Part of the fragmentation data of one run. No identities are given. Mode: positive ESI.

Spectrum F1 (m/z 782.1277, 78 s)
1) peak 144.0810 I=100
2) peak 145.0832 I=12
3) peak 161.1062 I=19
4) peak 162.1099 I=4
5) peak 622.0297 I=22
6) peak 623.0363 I=4

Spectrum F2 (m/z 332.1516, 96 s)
1) peak 105.0337 I=30
2) peak 149.0596 I=100
3) peak 150.0615 I=12
4) peak 168.9761 I=7
5) peak 291.1500 I=9

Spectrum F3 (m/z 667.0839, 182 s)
1) peak 166.0523 I=7
2) peak 183.1503 I=7
3) peak 211.1430 I=8
4) peak 329.1158 I=5
5) peak 339.2082 I=12
6) peak 457.1755 I=4
7) peak 502.2672 I=4
8) peak 540.0125 I=5
9) peak 622.0281 I=100
10) peak 623.0287 I=13

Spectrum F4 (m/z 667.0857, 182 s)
1) peak 101.0693 I=4
2) peak 183.1503 I=8
3) peak 329.1119 I=5
4) peak 339.2009 I=13
5) peak 439.1691 I=4
6) peak 457.1734 I=4
7) peak 540.0060 I=3
8) peak 622.0281 I=100
9) peak 623.0287 I=15
10) peak 624.0388 I=3

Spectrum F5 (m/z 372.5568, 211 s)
1) peak 97.0300 I=10
2) peak 110.9780 I=9
3) peak 201.0069 I=7
4) peak 219.0222 I=10
5) peak 237.0293 I=9
6) peak 261.0360 I=12
7) peak 303.0510 I=100
8) peak 304.0505 I=11
9) peak 340.9968 I=21
10) peak 359.0085 I=26

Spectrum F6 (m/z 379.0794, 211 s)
1) peak 97.0284 I=10
2) peak 149.0119 I=9
3) peak 201.0079 I=6
4) peak 261.0365 I=9
5) peak 270.0378 I=7
6) peak 303.0499 I=100
7) peak 304.0515 I=12
8) peak 340.9965 I=16
9) peak 359.0080 I=18
10) peak 377.0180 I=75

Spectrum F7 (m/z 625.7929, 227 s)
1) peak 475.9946 I=3
2) peak 477.9879 I=5
3) peak 540.0051 I=11
4) peak 541.0096 I=8
5) peak 559.0214 I=4
6) peak 616.7877 I=6
7) peak 617.2913 I=4
8) peak 622.0287 I=61
9) peak 623.0322 I=100
10) peak 624.0339 I=18

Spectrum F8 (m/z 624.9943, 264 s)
1) peak 477.9887 I=4
2) peak 540.0060 I=10
3) peak 558.0175 I=4
4) peak 622.0286 I=100
5) peak 623.0319 I=16

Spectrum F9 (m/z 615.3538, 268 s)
1) peak 86.0980 I=8
2) peak 207.0645 I=13
3) peak 217.1354 I=6
4) peak 305.1747 I=6
5) peak 319.1754 I=6
6) peak 536.3173 I=7
7) peak 558.8118 I=16
8) peak 559.3113 I=11
9) peak 609.3511 I=6
10) peak 615.3529 I=100

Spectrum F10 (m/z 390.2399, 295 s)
1) peak 114.0659 I=100
2) peak 130.9980 I=6
3) peak 135.0447 I=6
4) peak 137.0586 I=32
5) peak 149.0140 I=5
6) peak 167.0726 I=5
7) peak 390.2359 I=13

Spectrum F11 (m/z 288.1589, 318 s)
1) peak 137.0606 I=35
2) peak 138.0646 I=6
3) peak 143.0488 I=12
4) peak 160.0520 I=13
5) peak 171.0442 I=20
6) peak 172.0512 I=6
7) peak 188.0491 I=11
8) peak 203.0718 I=100
9) peak 204.0712 I=12
10) peak 288.1609 I=15

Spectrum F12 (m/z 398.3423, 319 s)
1) peak 181.0869 I=10
2) peak 398.3431 I=100

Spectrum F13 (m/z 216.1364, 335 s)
1) peak 103.0542 I=45
2) peak 105.0461 I=4
3) peak 126.0916 I=3
4) peak 131.0493 I=100
5) peak 132.0508 I=8
6) peak 156.1049 I=4
7) peak 198.1147 I=9
8) peak 200.1308 I=5
9) peak 216.1368 I=23

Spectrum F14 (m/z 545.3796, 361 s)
1) peak 305.2938 I=3
2) peak 365.3167 I=4
3) peak 383.3277 I=100
4) peak 384.3326 I=23
5) peak 545.3804 I=24

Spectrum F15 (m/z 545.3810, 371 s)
1) peak 305.2903 I=3
2) peak 365.3200 I=5
3) peak 383.3272 I=100
4) peak 384.3321 I=32
5) peak 385.3292 I=6
6) peak 545.3797 I=23

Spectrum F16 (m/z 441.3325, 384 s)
1) peak 110.0730 I=7
2) peak 184.0789 I=4
3) peak 279.2774 I=6
4) peak 363.3108 I=4
5) peak 392.3253 I=12
6) peak 393.3267 I=7
7) peak 423.3263 I=5
8) peak 438.3344 I=15
9) peak 439.3418 I=5
10) peak 441.3324 I=100

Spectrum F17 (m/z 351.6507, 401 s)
1) peak 127.0741 I=22
2) peak 136.9314 I=14
3) peak 154.9423 I=14
4) peak 228.9793 I=9
5) peak 239.1962 I=9
6) peak 291.2799 I=31
7) peak 305.2964 I=53
8) peak 306.2986 I=12
9) peak 335.3061 I=100
10) peak 336.3110 I=24

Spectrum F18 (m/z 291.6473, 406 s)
1) peak 104.1076 I=17
2) peak 112.9918 I=19
3) peak 124.9995 I=43
4) peak 131.0035 I=14
5) peak 136.9304 I=22
6) peak 162.9461 I=29
7) peak 180.9560 I=30
8) peak 184.0732 I=100
9) peak 198.9683 I=26
10) peak 240.0971 I=22

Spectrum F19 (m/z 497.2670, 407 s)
1) peak 184.0752 I=11
2) peak 330.2776 I=11
3) peak 337.2049 I=13
4) peak 337.2752 I=26
5) peak 361.2737 I=36
6) peak 439.2239 I=9
7) peak 455.1866 I=23
8) peak 457.2336 I=64
9) peak 473.1977 I=100
10) peak 474.2004 I=23

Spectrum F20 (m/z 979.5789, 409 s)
1) peak 337.2735 I=62
2) peak 338.2788 I=13
3) peak 361.2733 I=69
4) peak 362.2787 I=17
5) peak 460.2811 I=17
6) peak 478.2935 I=75
7) peak 479.2961 I=17
8) peak 484.2808 I=20
9) peak 502.2922 I=100
10) peak 503.2969 I=32

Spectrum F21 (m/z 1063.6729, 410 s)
1) peak 104.1072 I=17
2) peak 184.0734 I=29
3) peak 520.3401 I=100
4) peak 521.3436 I=28
5) peak 522.3462 I=5
6) peak 542.3227 I=11
7) peak 544.3401 I=93
8) peak 545.3432 I=29
9) peak 546.3462 I=5
10) peak 1063.6729 I=28

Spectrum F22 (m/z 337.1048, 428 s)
1) peak 184.0691 I=25
2) peak 319.3110 I=100
3) peak 320.3141 I=28
4) peak 337.1036 I=53

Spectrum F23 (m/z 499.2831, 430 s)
1) peak 184.0725 I=25
2) peak 339.2909 I=38
3) peak 340.2923 I=10
4) peak 445.2711 I=12
5) peak 457.1967 I=11
6) peak 459.2492 I=100
7) peak 460.2522 I=17
8) peak 475.2142 I=49
9) peak 476.2119 I=11
10) peak 497.3972 I=18

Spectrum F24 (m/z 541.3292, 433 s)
1) peak 104.1071 I=48
2) peak 146.9824 I=17
3) peak 184.0736 I=12
4) peak 339.2890 I=22
5) peak 475.2132 I=6
6) peak 485.2642 I=100
7) peak 486.2666 I=21
8) peak 504.3456 I=11
9) peak 539.3200 I=9
10) peak 541.3284 I=9

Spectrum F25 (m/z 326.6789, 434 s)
1) peak 104.1077 I=41
2) peak 112.9911 I=37
3) peak 131.0009 I=39
4) peak 149.0115 I=18
5) peak 158.0423 I=19
6) peak 184.0734 I=100
7) peak 198.9687 I=18
8) peak 210.9649 I=16
9) peak 266.2816 I=18
10) peak 321.2105 I=23

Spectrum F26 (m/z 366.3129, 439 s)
1) peak 114.0648 I=9
2) peak 263.2476 I=10
3) peak 264.2516 I=4
4) peak 334.2860 I=100
5) peak 335.2888 I=18
6) peak 348.2978 I=6
7) peak 366.3128 I=21

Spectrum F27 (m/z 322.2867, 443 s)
1) peak 124.0501 I=2
2) peak 126.0679 I=11
3) peak 131.0025 I=3
4) peak 139.0750 I=10
5) peak 140.0761 I=2
6) peak 252.2687 I=5
7) peak 294.2942 I=3
8) peak 320.2921 I=4
9) peak 322.2856 I=100

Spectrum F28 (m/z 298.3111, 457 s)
1) peak 95.0872 I=9
2) peak 109.1005 I=5
3) peak 280.3001 I=94
4) peak 281.3008 I=23
5) peak 298.3121 I=100

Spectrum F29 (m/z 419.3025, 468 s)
1) peak 131.0029 I=7
2) peak 137.0457 I=100
3) peak 138.0475 I=8
4) peak 149.0149 I=3
5) peak 350.3125 I=3
6) peak 372.3041 I=5
7) peak 374.3209 I=3
8) peak 386.3126 I=5
9) peak 406.3061 I=3
10) peak 419.3019 I=12

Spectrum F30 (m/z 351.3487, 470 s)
1) peak 70.0664 I=98
2) peak 71.0678 I=5
3) peak 112.0870 I=100
4) peak 240.2668 I=7
5) peak 280.2986 I=7
6) peak 292.2959 I=8
7) peak 333.3319 I=7
8) peak 349.3197 I=8

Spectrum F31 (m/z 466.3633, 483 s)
1) peak 101.0719 I=22
2) peak 114.0646 I=8
3) peak 129.0645 I=9
4) peak 350.3059 I=6
5) peak 404.3299 I=10
6) peak 406.3515 I=7
7) peak 420.3603 I=11
8) peak 425.3441 I=8
9) peak 434.3407 I=18
10) peak 466.3650 I=100

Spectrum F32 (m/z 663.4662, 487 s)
1) peak 184.0728 I=14
2) peak 247.2099 I=3
3) peak 350.3158 I=4
4) peak 622.0336 I=16
5) peak 623.0386 I=4
6) peak 663.4648 I=100

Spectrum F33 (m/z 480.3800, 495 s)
1) peak 115.0864 I=12
2) peak 143.0852 I=9
3) peak 184.0709 I=6
4) peak 292.3036 I=5
5) peak 322.3395 I=5
6) peak 434.3415 I=11
7) peak 434.3798 I=13
8) peak 435.3455 I=6
9) peak 452.3457 I=4
10) peak 480.3793 I=100

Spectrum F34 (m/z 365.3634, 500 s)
1) peak 70.0649 I=24
2) peak 139.0771 I=24
3) peak 280.3013 I=20
4) peak 294.3143 I=100
5) peak 295.3222 I=22
6) peak 296.3322 I=80
7) peak 297.3371 I=26
8) peak 362.3192 I=26
9) peak 363.3188 I=73
10) peak 363.3763 I=67

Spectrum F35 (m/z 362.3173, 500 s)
1) peak 126.0641 I=11
2) peak 139.0724 I=12
3) peak 268.2999 I=7
4) peak 278.2845 I=8
5) peak 292.3024 I=24
6) peak 293.2977 I=5
7) peak 294.3157 I=29
8) peak 296.3344 I=13
9) peak 336.3344 I=11
10) peak 362.3174 I=100

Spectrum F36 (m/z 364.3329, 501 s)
1) peak 126.0667 I=4
2) peak 139.0748 I=7
3) peak 140.0789 I=1
4) peak 294.3173 I=5
5) peak 295.3196 I=1
6) peak 296.3311 I=13
7) peak 297.3329 I=2
8) peak 336.3401 I=1
9) peak 362.3180 I=3
10) peak 364.3332 I=100

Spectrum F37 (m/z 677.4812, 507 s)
1) peak 184.0739 I=11
2) peak 364.3338 I=13
3) peak 365.1376 I=1
4) peak 365.3354 I=3
5) peak 677.4812 I=100

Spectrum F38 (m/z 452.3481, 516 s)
1) peak 114.0646 I=24
2) peak 354.3410 I=18
3) peak 388.3317 I=9
4) peak 390.3481 I=28
5) peak 432.3298 I=10
6) peak 434.3390 I=100
7) peak 435.3419 I=31
8) peak 449.4145 I=8
9) peak 450.3809 I=7
10) peak 452.3490 I=43

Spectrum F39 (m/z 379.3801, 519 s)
1) peak 70.0665 I=100
2) peak 71.0697 I=4
3) peak 112.0876 I=65
4) peak 268.3001 I=6
5) peak 320.3324 I=5
6) peak 333.2940 I=4
7) peak 334.3188 I=6
8) peak 377.3303 I=7
9) peak 377.3902 I=59

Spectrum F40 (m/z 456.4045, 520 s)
1) peak 85.0291 I=42
2) peak 123.1159 I=4
3) peak 144.1041 I=9
4) peak 184.0739 I=13
5) peak 356.3150 I=9
6) peak 375.3366 I=4
7) peak 397.3282 I=18
8) peak 435.3421 I=13
9) peak 453.3463 I=7
10) peak 456.4042 I=100

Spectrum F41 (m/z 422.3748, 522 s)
1) peak 114.0660 I=18
2) peak 319.3111 I=14
3) peak 376.3318 I=32
4) peak 377.3350 I=11
5) peak 388.3319 I=16
6) peak 390.3500 I=100
7) peak 391.3538 I=20
8) peak 392.3535 I=7
9) peak 420.3568 I=7
10) peak 422.3769 I=32

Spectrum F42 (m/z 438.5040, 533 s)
1) peak 109.0992 I=4
2) peak 184.0708 I=5
3) peak 326.3005 I=7
4) peak 327.3088 I=4
5) peak 436.3887 I=26
6) peak 438.5034 I=100

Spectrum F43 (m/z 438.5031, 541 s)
1) peak 114.0680 I=5
2) peak 184.0697 I=4
3) peak 326.3080 I=6
4) peak 340.3348 I=4
5) peak 364.3333 I=3
6) peak 390.3514 I=16
7) peak 404.3537 I=3
8) peak 420.3216 I=4
9) peak 436.3896 I=18
10) peak 438.5037 I=100

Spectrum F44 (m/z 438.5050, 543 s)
1) peak 184.0699 I=3
2) peak 294.3175 I=3
3) peak 323.3309 I=3
4) peak 324.3304 I=2
5) peak 340.3215 I=8
6) peak 341.3306 I=2
7) peak 390.3442 I=6
8) peak 391.3524 I=3
9) peak 436.3912 I=11
10) peak 438.5048 I=100

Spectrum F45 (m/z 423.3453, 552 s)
1) peak 184.0733 I=8
2) peak 242.2850 I=5
3) peak 319.3102 I=5
4) peak 360.3059 I=5
5) peak 376.3310 I=7
6) peak 390.3498 I=41
7) peak 391.3458 I=6
8) peak 406.3085 I=14
9) peak 423.3453 I=100

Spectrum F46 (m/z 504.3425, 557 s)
1) peak 184.0743 I=6
2) peak 412.3324 I=14
3) peak 440.3225 I=13
4) peak 441.3255 I=9
5) peak 458.3361 I=100
6) peak 459.3438 I=28
7) peak 460.3472 I=10
8) peak 486.3456 I=14
9) peak 487.3379 I=6
10) peak 504.3439 I=75

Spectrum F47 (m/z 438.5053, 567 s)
1) peak 184.0752 I=4
2) peak 270.3148 I=2
3) peak 294.3147 I=3
4) peak 323.3336 I=2
5) peak 340.3183 I=6
6) peak 362.3542 I=2
7) peak 390.3514 I=12
8) peak 391.3550 I=2
9) peak 436.3943 I=6
10) peak 438.5042 I=100

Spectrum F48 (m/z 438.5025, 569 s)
1) peak 95.0878 I=1
2) peak 114.0649 I=1
3) peak 184.0733 I=4
4) peak 242.2796 I=2
5) peak 319.3097 I=2
6) peak 340.3195 I=5
7) peak 390.3486 I=12
8) peak 391.3525 I=3
9) peak 436.3868 I=3
10) peak 438.5034 I=100

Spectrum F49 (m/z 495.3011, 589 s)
1) peak 184.0728 I=3
2) peak 363.2009 I=1
3) peak 448.3346 I=2
4) peak 492.5479 I=2
5) peak 493.5504 I=1
6) peak 495.3003 I=100

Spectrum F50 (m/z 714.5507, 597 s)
1) peak 184.0733 I=44
2) peak 250.2525 I=10
3) peak 262.2529 I=100
4) peak 263.2566 I=22
5) peak 280.2630 I=13
6) peak 504.4789 I=6
7) peak 516.4768 I=25
8) peak 517.4805 I=7
9) peak 518.4940 I=6
10) peak 534.4886 I=17

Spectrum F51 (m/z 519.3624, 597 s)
1) peak 120.0805 I=20
2) peak 166.0865 I=11
3) peak 174.0914 I=10
4) peak 184.0738 I=32
5) peak 206.0614 I=13
6) peak 268.2993 I=24
7) peak 326.2872 I=100
8) peak 327.2900 I=26
9) peak 416.3506 I=18
10) peak 519.3616 I=41

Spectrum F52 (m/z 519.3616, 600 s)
1) peak 51.0601 I=3
2) peak 86.0984 I=3
3) peak 104.1069 I=5
4) peak 120.0806 I=4
5) peak 184.0731 I=100
6) peak 268.2962 I=3
7) peak 326.2914 I=10
8) peak 517.3841 I=3
9) peak 519.3572 I=8

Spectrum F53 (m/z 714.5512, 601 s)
1) peak 184.0730 I=100
2) peak 185.0772 I=6
3) peak 250.2511 I=9
4) peak 262.2532 I=74
5) peak 263.2574 I=14
6) peak 280.2636 I=11
7) peak 516.4792 I=18
8) peak 517.4779 I=7
9) peak 534.4884 I=12
10) peak 696.5388 I=6

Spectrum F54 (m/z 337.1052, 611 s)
1) peak 86.0596 I=49
2) peak 91.0546 I=44
3) peak 337.1054 I=100

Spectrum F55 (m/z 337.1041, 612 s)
1) peak 86.0596 I=29
2) peak 184.0747 I=29
3) peak 207.0004 I=27
4) peak 335.3220 I=26
5) peak 337.1044 I=100

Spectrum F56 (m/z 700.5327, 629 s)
1) peak 184.0734 I=100
2) peak 185.0793 I=6
3) peak 264.2684 I=37
4) peak 265.2762 I=7
5) peak 266.2857 I=7
6) peak 279.2699 I=10
7) peak 337.2738 I=69
8) peak 338.2788 I=18
9) peak 339.2897 I=19
10) peak 364.2626 I=9

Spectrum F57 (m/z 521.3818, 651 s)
1) peak 184.0734 I=47
2) peak 243.1610 I=9
3) peak 250.2564 I=8
4) peak 262.2520 I=17
5) peak 265.1384 I=9
6) peak 271.1904 I=7
7) peak 383.3186 I=10
8) peak 411.3442 I=15
9) peak 433.3332 I=8
10) peak 521.3806 I=100

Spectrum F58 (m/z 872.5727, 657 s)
1) peak 200.1232 I=4
2) peak 417.2442 I=4
3) peak 475.2836 I=6
4) peak 533.3289 I=4
5) peak 591.3737 I=4
6) peak 649.4148 I=4
7) peak 707.4582 I=4
8) peak 765.4946 I=4
9) peak 870.5974 I=4
10) peak 872.5737 I=100

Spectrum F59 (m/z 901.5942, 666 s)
1) peak 200.1176 I=4
2) peak 591.3732 I=5
3) peak 601.5203 I=18
4) peak 602.5274 I=8
5) peak 649.4135 I=3
6) peak 707.4542 I=5
7) peak 765.5059 I=3
8) peak 899.1165 I=5
9) peak 899.6266 I=4
10) peak 901.5957 I=100

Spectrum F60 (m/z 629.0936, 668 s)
1) peak 319.2254 I=14
2) peak 409.2647 I=8
3) peak 629.0911 I=100

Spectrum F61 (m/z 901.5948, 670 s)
1) peak 87.0422 I=6
2) peak 417.2463 I=4
3) peak 475.2856 I=4
4) peak 599.5053 I=4
5) peak 601.5184 I=35
6) peak 602.5197 I=10
7) peak 649.4156 I=4
8) peak 881.5908 I=4
9) peak 899.1245 I=5
10) peak 901.5921 I=100

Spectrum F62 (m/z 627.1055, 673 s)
1) peak 389.2440 I=12
2) peak 447.2973 I=19
3) peak 505.3289 I=11
4) peak 530.3872 I=11
5) peak 623.0383 I=17
6) peak 624.0342 I=100
7) peak 624.3724 I=12
8) peak 625.0298 I=12
9) peak 625.3945 I=14

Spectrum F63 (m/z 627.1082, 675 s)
1) peak 351.2249 I=10
2) peak 389.2578 I=12
3) peak 467.3104 I=13
4) peak 612.4156 I=11
5) peak 622.4225 I=11
6) peak 623.0370 I=12
7) peak 624.0347 I=100
8) peak 625.0339 I=21

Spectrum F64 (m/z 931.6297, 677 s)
1) peak 87.0448 I=5
2) peak 184.0750 I=10
3) peak 200.1222 I=5
4) peak 326.0585 I=6
5) peak 591.3685 I=5
6) peak 625.5165 I=5
7) peak 765.5029 I=5
8) peak 823.5283 I=5
9) peak 928.6458 I=8
10) peak 931.6291 I=100

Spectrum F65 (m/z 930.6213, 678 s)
1) peak 184.0738 I=6
2) peak 200.1212 I=5
3) peak 326.0632 I=6
4) peak 417.2469 I=4
5) peak 475.2921 I=5
6) peak 533.3257 I=4
7) peak 591.3694 I=4
8) peak 707.4599 I=5
9) peak 760.5794 I=5
10) peak 930.6182 I=100

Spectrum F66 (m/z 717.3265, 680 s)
1) peak 184.0704 I=18
2) peak 337.2729 I=18
3) peak 359.2575 I=14
4) peak 549.4135 I=100
5) peak 550.4171 I=36
6) peak 551.4272 I=8
7) peak 573.4990 I=9
8) peak 577.5228 I=12
9) peak 578.5218 I=8
10) peak 715.5110 I=11

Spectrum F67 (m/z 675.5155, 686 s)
1) peak 184.0715 I=4
2) peak 291.1912 I=9
3) peak 319.2221 I=13
4) peak 321.2411 I=6
5) peak 417.2617 I=5
6) peak 535.4331 I=5
7) peak 536.4404 I=5
8) peak 585.4481 I=7
9) peak 673.5017 I=100
10) peak 675.5165 I=85

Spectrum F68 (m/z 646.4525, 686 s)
1) peak 117.0906 I=60
2) peak 135.0041 I=81
3) peak 175.1322 I=59
4) peak 264.2693 I=53
5) peak 380.2491 I=81
6) peak 409.2677 I=49
7) peak 447.2939 I=63
8) peak 467.8143 I=47
9) peak 505.3362 I=54
10) peak 586.5191 I=100

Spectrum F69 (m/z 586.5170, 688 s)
1) peak 137.0473 I=1
2) peak 586.5177 I=100

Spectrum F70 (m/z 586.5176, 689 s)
1) peak 585.4399 I=4
2) peak 586.5142 I=100

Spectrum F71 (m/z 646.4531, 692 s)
1) peak 264.2682 I=96
2) peak 282.2881 I=54
3) peak 337.1084 I=68
4) peak 389.2530 I=56
5) peak 409.2701 I=69
6) peak 417.2453 I=76
7) peak 423.2616 I=58
8) peak 438.2892 I=55
9) peak 505.3349 I=83
10) peak 586.5244 I=100

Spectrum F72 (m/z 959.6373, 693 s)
1) peak 99.0811 I=4
2) peak 475.2964 I=9
3) peak 533.3390 I=6
4) peak 591.3572 I=5
5) peak 765.5024 I=6
6) peak 823.5421 I=6
7) peak 956.5561 I=4
8) peak 957.5786 I=5
9) peak 957.6635 I=8
10) peak 959.6398 I=100

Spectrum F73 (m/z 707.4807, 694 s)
1) peak 639.4971 I=100
2) peak 640.4969 I=45
3) peak 641.5032 I=11
4) peak 704.5264 I=3
5) peak 705.4597 I=10
6) peak 705.7888 I=5

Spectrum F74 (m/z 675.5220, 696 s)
1) peak 321.2366 I=11
2) peak 322.2424 I=5
3) peak 355.2804 I=5
4) peak 383.3205 I=4
5) peak 447.3049 I=7
6) peak 448.3116 I=4
7) peak 559.4321 I=5
8) peak 587.4623 I=7
9) peak 673.4996 I=24
10) peak 675.5179 I=100

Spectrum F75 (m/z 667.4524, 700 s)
1) peak 311.2954 I=3
2) peak 417.2408 I=3
3) peak 423.7676 I=5
4) peak 481.3111 I=4
5) peak 565.4763 I=3
6) peak 622.0107 I=3
7) peak 649.4063 I=3
8) peak 651.4263 I=3
9) peak 651.7766 I=3
10) peak 667.4473 I=100

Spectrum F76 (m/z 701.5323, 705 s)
1) peak 293.2124 I=9
2) peak 319.2261 I=9
3) peak 409.3286 I=5
4) peak 419.2774 I=6
5) peak 420.2831 I=5
6) peak 574.5255 I=5
7) peak 613.4852 I=6
8) peak 698.9502 I=4
9) peak 699.5157 I=7
10) peak 701.5326 I=100

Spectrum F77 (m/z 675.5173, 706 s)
1) peak 293.2093 I=8
2) peak 321.2375 I=9
3) peak 383.3197 I=6
4) peak 405.3007 I=6
5) peak 551.3211 I=7
6) peak 587.4623 I=7
7) peak 607.3892 I=8
8) peak 663.4579 I=11
9) peak 673.4481 I=8
10) peak 675.5132 I=100

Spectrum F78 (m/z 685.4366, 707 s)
1) peak 685.2444 I=1
2) peak 685.4360 I=100

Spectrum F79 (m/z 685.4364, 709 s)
1) peak 609.3986 I=1
2) peak 685.4363 I=100

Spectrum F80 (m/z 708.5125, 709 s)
1) peak 439.2059 I=10
2) peak 495.2665 I=74
3) peak 496.2697 I=21
4) peak 551.3298 I=83
5) peak 552.3319 I=33
6) peak 607.3918 I=100
7) peak 608.3953 I=49
8) peak 609.3995 I=10
9) peak 663.4549 I=98
10) peak 664.4590 I=44

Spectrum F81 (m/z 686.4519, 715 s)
1) peak 87.0439 I=3
2) peak 417.2476 I=4
3) peak 475.2865 I=3
4) peak 481.3058 I=5
5) peak 591.3638 I=3
6) peak 629.4750 I=4
7) peak 649.4124 I=3
8) peak 670.7805 I=5
9) peak 671.1115 I=3
10) peak 686.4501 I=100

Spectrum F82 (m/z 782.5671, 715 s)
1) peak 146.9813 I=100
2) peak 184.0732 I=30
3) peak 575.5018 I=27
4) peak 577.5178 I=18
5) peak 597.4874 I=40
6) peak 599.4977 I=33
7) peak 721.4771 I=48
8) peak 723.4936 I=45
9) peak 780.5516 I=73
10) peak 782.5622 I=76

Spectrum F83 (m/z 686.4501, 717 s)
1) peak 423.2715 I=4
2) peak 475.2903 I=6
3) peak 591.3744 I=6
4) peak 615.4971 I=6
5) peak 616.5031 I=4
6) peak 649.4180 I=5
7) peak 670.7899 I=4
8) peak 671.1169 I=7
9) peak 684.4481 I=4
10) peak 686.4505 I=100

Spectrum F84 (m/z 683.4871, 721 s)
1) peak 380.2480 I=6
2) peak 409.2703 I=9
3) peak 438.2896 I=6
4) peak 467.3102 I=10
5) peak 563.3781 I=6
6) peak 615.4966 I=100
7) peak 616.4960 I=48
8) peak 617.5032 I=8
9) peak 680.6072 I=7
10) peak 681.5954 I=7

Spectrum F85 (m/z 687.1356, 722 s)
1) peak 409.2643 I=6
2) peak 467.3014 I=6
3) peak 496.8340 I=4
4) peak 615.4979 I=10
5) peak 616.5029 I=12
6) peak 621.3978 I=3
7) peak 685.4332 I=22
8) peak 687.1353 I=100

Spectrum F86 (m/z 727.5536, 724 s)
1) peak 184.0763 I=11
2) peak 319.2236 I=21
3) peak 588.5336 I=14
4) peak 589.4810 I=25
5) peak 589.5283 I=8
6) peak 590.4810 I=9
7) peak 639.4904 I=7
8) peak 685.4371 I=13
9) peak 686.4338 I=6
10) peak 727.5493 I=100

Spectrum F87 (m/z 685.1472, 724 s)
1) peak 380.2506 I=8
2) peak 438.2865 I=10
3) peak 525.3512 I=10
4) peak 615.4954 I=100
5) peak 616.5004 I=34
6) peak 617.5019 I=10
7) peak 683.4175 I=9

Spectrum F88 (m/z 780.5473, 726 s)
1) peak 146.9819 I=100
2) peak 575.5053 I=19
3) peak 577.5162 I=22
4) peak 597.4804 I=35
5) peak 598.4846 I=15
6) peak 599.5036 I=38
7) peak 615.4917 I=21
8) peak 721.4782 I=40
9) peak 723.4905 I=34
10) peak 780.5540 I=66

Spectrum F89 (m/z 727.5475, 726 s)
1) peak 135.0013 I=10
2) peak 184.0776 I=9
3) peak 319.2246 I=15
4) peak 445.2920 I=8
5) peak 588.5339 I=100
6) peak 589.4937 I=16
7) peak 589.5359 I=44
8) peak 685.4373 I=10
9) peak 724.7971 I=6
10) peak 727.5480 I=71

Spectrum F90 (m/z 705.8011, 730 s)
1) peak 293.2072 I=4
2) peak 321.2389 I=8
3) peak 447.3072 I=8
4) peak 448.3106 I=4
5) peak 452.2909 I=4
6) peak 587.4579 I=4
7) peak 641.5093 I=29
8) peak 642.5202 I=8
9) peak 703.5511 I=100
10) peak 705.7977 I=56

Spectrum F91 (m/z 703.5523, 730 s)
1) peak 293.2133 I=6
2) peak 321.2416 I=11
3) peak 411.3483 I=3
4) peak 447.3052 I=6
5) peak 448.3161 I=3
6) peak 533.3329 I=5
7) peak 615.4907 I=3
8) peak 641.5251 I=6
9) peak 701.5272 I=9
10) peak 703.5474 I=100

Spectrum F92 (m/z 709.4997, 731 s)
1) peak 641.5116 I=100
2) peak 642.5186 I=45
3) peak 643.5196 I=13
4) peak 705.4564 I=11
5) peak 705.7987 I=58
6) peak 706.1348 I=93
7) peak 706.4739 I=61
8) peak 706.5639 I=19
9) peak 706.8040 I=32
10) peak 707.1442 I=25

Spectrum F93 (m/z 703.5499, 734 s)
1) peak 293.2075 I=4
2) peak 321.2404 I=10
3) peak 383.3166 I=5
4) peak 411.3448 I=3
5) peak 447.3051 I=7
6) peak 452.2890 I=3
7) peak 615.4857 I=5
8) peak 690.1325 I=4
9) peak 701.5318 I=11
10) peak 703.5483 I=100

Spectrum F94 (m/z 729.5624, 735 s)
1) peak 184.0732 I=14
2) peak 321.2417 I=11
3) peak 409.3320 I=6
4) peak 447.2974 I=6
5) peak 641.5090 I=9
6) peak 686.4388 I=7
7) peak 727.4667 I=12
8) peak 727.5455 I=20
9) peak 727.9723 I=9
10) peak 729.5645 I=100

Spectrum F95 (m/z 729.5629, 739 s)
1) peak 184.0723 I=19
2) peak 319.2207 I=6
3) peak 321.2417 I=14
4) peak 409.3337 I=6
5) peak 473.3257 I=6
6) peak 685.4348 I=7
7) peak 686.4455 I=7
8) peak 727.4756 I=10
9) peak 727.5518 I=16
10) peak 729.5626 I=100

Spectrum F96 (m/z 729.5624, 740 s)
1) peak 184.0723 I=15
2) peak 321.2430 I=18
3) peak 409.3367 I=8
4) peak 447.3075 I=4
5) peak 473.3178 I=4
6) peak 641.5112 I=6
7) peak 727.4904 I=6
8) peak 727.5499 I=9
9) peak 727.9703 I=6
10) peak 729.5634 I=100

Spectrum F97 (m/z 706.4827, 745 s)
1) peak 321.2413 I=4
2) peak 323.2454 I=6
3) peak 438.2846 I=5
4) peak 447.3056 I=4
5) peak 449.3226 I=5
6) peak 467.3050 I=5
7) peak 703.5476 I=34
8) peak 703.6324 I=4
9) peak 704.5497 I=15
10) peak 706.4833 I=100

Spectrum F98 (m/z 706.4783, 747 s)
1) peak 293.2064 I=8
2) peak 533.3239 I=5
3) peak 703.5488 I=39
4) peak 704.5518 I=25
5) peak 706.4851 I=100

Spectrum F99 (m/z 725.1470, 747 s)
1) peak 305.9130 I=7
2) peak 319.2237 I=7
3) peak 409.3302 I=7
4) peak 423.2642 I=7
5) peak 475.3013 I=6
6) peak 657.5018 I=7
7) peak 685.4376 I=6
8) peak 686.4447 I=7
9) peak 710.1508 I=7
10) peak 725.1476 I=100

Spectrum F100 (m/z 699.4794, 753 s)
1) peak 293.2079 I=5
2) peak 349.2380 I=5
3) peak 409.3308 I=4
4) peak 521.4503 I=5
5) peak 522.4545 I=6
6) peak 631.4905 I=100
7) peak 632.4922 I=47
8) peak 633.5029 I=10

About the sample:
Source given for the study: food metagenome
Mass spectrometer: maXis
Method: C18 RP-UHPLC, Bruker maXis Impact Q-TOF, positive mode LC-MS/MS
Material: food and beverage
Extract: ethanol
Project: Global Foodomics dataset 3500
Tags: food
MassIVE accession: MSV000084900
